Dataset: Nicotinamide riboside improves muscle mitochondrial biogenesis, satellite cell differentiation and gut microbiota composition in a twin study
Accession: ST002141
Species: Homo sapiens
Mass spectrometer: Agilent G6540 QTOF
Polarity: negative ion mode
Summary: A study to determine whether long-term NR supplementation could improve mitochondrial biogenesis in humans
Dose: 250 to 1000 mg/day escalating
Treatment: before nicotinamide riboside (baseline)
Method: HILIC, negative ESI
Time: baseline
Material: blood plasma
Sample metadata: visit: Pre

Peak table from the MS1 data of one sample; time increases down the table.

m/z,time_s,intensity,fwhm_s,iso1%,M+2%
304.990,254,1.0e3,10,-,-
835.005,254,1.0e3,15,-,-
312.995,254,9.9e2,15,-,-
917.004,254,9.6e2,71,-,-
611.000,254,1.4e3,50,-,-
410.993,254,1.4e3,31,-,-
366.994,254,1.4e3,47,-,-
568.992,254,1.2e3,12,-,-
378.997,254,1.2e3,21,-,-
437.000,254,1.0e3,4,-,-
374.991,255,1.6e3,4,-,-
484.995,255,1.2e3,13,-,-
412.992,255,1.2e3,31,-,-
589.002,255,1.1e3,15,-,-
613.005,255,1.1e3,3,-,-
580.996,256,1.5e3,26,-,-
338.997,256,1.5e3,10,-,-
280.988,256,1.2e3,10,-,-
502.993,256,1.2e3,10,-,-
654.998,256,1.2e3,20,-,-
669.005,256,1.1e3,13,-,-
640.998,256,1.1e3,16,-,-
870.999,256,1.0e3,12,-,-
338.994,256,1.6e3,16,-,-
625.001,256,1.3e3,24,-,-
296.997,256,1.3e3,37,-,-
307.000,256,1.3e3,7,-,-
406.990,256,1.3e3,6,-,-
304.993,256,1.1e3,9,-,-
298.995,256,9.8e2,13,-,-
614.999,257,1.2e3,22,-,-
811.005,257,1.1e3,30,-,-
259.000,257,1.0e3,5,-,-
819.017,257,9.7e2,6,-,-
404.996,257,1.5e3,32,-,-
442.998,257,1.3e3,6,-,-
648.999,257,1.2e3,24,-,-
414.998,257,1.2e3,7,-,-
657.002,257,1.1e3,6,-,-
725.001,257,1.1e3,32,-,-
592.995,257,1.1e3,19,-,-
562.997,258,1.4e3,18,-,-
536.998,258,1.3e3,18,-,-
384.990,258,1.3e3,9,-,-
518.995,258,1.2e3,19,-,-
346.995,258,1.2e3,13,-,-
354.992,258,1.2e3,23,-,-
370.997,258,1.2e3,17,-,-
262.994,258,1.1e3,23,-,-
119.036,258,1.0e3,35,-,-
885.002,258,9.9e2,22,-,-
879.009,258,9.7e2,7,-,-
426.988,259,1.3e3,6,-,-
564.998,259,1.2e3,11,-,-
763.005,259,1.2e3,18,-,-
454.998,259,1.1e3,6,-,-
795.001,260,1.0e3,42,-,-
680.991,260,1.0e3,6,-,-
508.995,260,1.3e3,34,-,-
446.995,261,1.3e3,45,-,-
421.000,261,1.2e3,15,-,-
516.995,261,1.2e3,15,-,-
715.005,261,1.1e3,15,-,-
659.003,261,1.0e3,21,-,-
671.004,261,1.0e3,9,-,-
290.989,261,1.0e3,8,-,-
514.997,262,1.5e3,50,-,-
118.993,262,1.2e3,18,-,-
226.992,262,1.1e3,4,-,-
548.998,262,1.5e3,17,-,-
729.001,262,1.1e3,30,-,-
522.992,262,1.0e3,6,-,-
180.989,263,1.3e3,9,-,-
392.990,263,1.3e3,4,-,-
314.994,263,1.3e3,6,-,-
348.991,263,1.2e3,11,-,-
558.997,263,1.2e3,9,-,-
574.998,263,1.1e3,17,-,-
228.991,263,1.0e3,15,-,-
540.993,263,1.4e3,26,-,-
370.991,263,1.3e3,6,-,-
436.994,263,1.2e3,17,-,-
651.001,263,1.2e3,11,-,-
571.003,263,1.0e3,6,-,-
707.005,263,9.9e2,5,-,-
230.988,264,1.5e3,17,-,-
368.992,264,1.4e3,28,-,-
584.995,264,1.2e3,11,-,-
438.994,264,1.2e3,10,-,-
348.997,264,1.2e3,8,-,-
771.002,264,1.1e3,13,-,-
897.008,264,9.6e2,25,-,-
582.995,265,1.3e3,20,-,-
612.996,265,1.3e3,17,-,-
486.991,265,1.1e3,9,-,-
252.990,265,1.1e3,23,-,-
714.994,265,1.1e3,13,-,-
517.001,265,1.1e3,4,-,-
601.005,265,1.0e3,4,-,-
821.003,265,9.9e2,7,-,-
374.992,265,1.5e3,17,-,-
452.997,265,1.5e3,17,-,-
408.994,265,1.5e3,21,-,-
352.994,265,1.4e3,11,-,-
396.993,265,1.3e3,25,-,-
759.002,265,1.1e3,28,-,-
542.994,265,1.1e3,15,-,-
791.004,265,1.0e3,43,-,-
706.995,265,1.0e3,12,-,-
620.997,265,9.8e2,13,-,-
340.998,266,1.4e3,11,-,-
320.993,266,1.3e3,17,-,-
683.002,266,1.2e3,17,-,-
544.993,266,1.2e3,12,-,-
506.993,266,1.2e3,15,-,-
801.004,266,1.2e3,73,-,-
642.997,266,1.1e3,12,-,-
380.999,266,1.0e3,4,-,-
426.989,266,1.0e3,9,-,-
474.988,266,1.0e3,4,-,-
791.016,266,1.0e3,4,-,-
903.011,266,9.8e2,15,-,-
376.991,267,1.6e3,17,-,-
494.989,267,1.4e3,15,-,-
594.989,267,1.4e3,23,-,-
566.998,267,1.4e3,46,-,-
226.995,267,1.3e3,17,-,-
472.996,267,1.2e3,9,-,-
318.992,267,1.2e3,7,-,-
258.999,267,1.2e3,14,-,-
703.000,267,1.1e3,15,-,-
312.990,267,1.0e3,5,-,-
694.994,267,1.0e3,7,-,-
741.004,267,1.0e3,19,-,-
274.994,267,9.8e2,19,-,-
780.996,267,9.8e2,9,-,-
700.997,267,1.2e3,42,-,-
668.998,267,1.2e3,18,-,-
218.988,267,1.1e3,12,-,-
623.000,267,1.1e3,4,-,-
482.997,268,1.4e3,24,-,-
581.000,268,1.4e3,15,-,-
306.996,268,1.4e3,18,-,-
292.989,268,1.2e3,13,-,-
420.996,268,1.2e3,7,-,-
362.993,268,1.2e3,16,-,-
484.996,268,1.2e3,11,-,-
304.994,268,1.1e3,6,-,-
694.988,268,1.0e3,7,-,-
692.998,268,1.0e3,7,-,-
185.994,268,1.0e3,2,-,-
162.982,268,1.5e3,18,-,-
386.992,268,1.5e3,35,-,-
498.998,268,1.3e3,20,-,-
524.995,268,1.3e3,29,-,-
430.993,268,1.2e3,13,-,-
564.997,268,1.1e3,11,-,-
624.994,268,1.1e3,11,-,-
256.986,268,1.0e3,10,-,-
414.994,268,9.9e2,7,-,-
794.995,268,9.9e2,13,-,-
350.993,269,1.6e3,11,-,-
567.001,269,1.5e3,6,-,-
334.996,269,1.3e3,7,-,-
402.995,269,1.3e3,12,-,-
711.001,269,1.1e3,15,-,-
486.999,269,1.0e3,8,-,-
616.994,269,9.8e2,15,-,-
400.996,270,1.4e3,11,-,-
522.999,270,1.4e3,14,-,-
569.000,270,1.3e3,23,-,-
378.992,270,1.2e3,10,-,-
768.995,270,1.1e3,11,-,-
600.996,270,1.1e3,7,-,-
764.996,270,1.0e3,7,-,-
455.002,270,1.5e3,12,-,-
338.991,270,1.3e3,10,-,-
412.994,270,1.1e3,7,-,-
733.002,270,1.1e3,18,-,-
777.000,270,1.1e3,10,-,-
722.999,270,1.1e3,19,-,-
883.012,270,1.0e3,18,-,-
266.990,270,9.8e2,12,-,-
444.990,271,1.4e3,18,-,-
302.988,271,1.3e3,6,-,-
268.987,271,1.3e3,8,-,-
502.997,271,1.2e3,11,-,-
638.992,271,1.1e3,7,-,-
346.991,271,1.1e3,4,-,-
521.002,271,1.1e3,7,-,-
670.999,271,9.8e2,6,-,-
324.990,271,1.6e3,15,-,-
370.997,271,1.2e3,10,-,-
218.991,271,1.2e3,4,-,-
1033.989,271,1.2e3,17,-,-
685.001,271,1.1e3,17,-,-
438.994,271,1.1e3,5,-,-
272.989,271,1.0e3,5,-,-
524.988,271,1.0e3,6,-,-
680.997,271,1.0e3,10,-,-
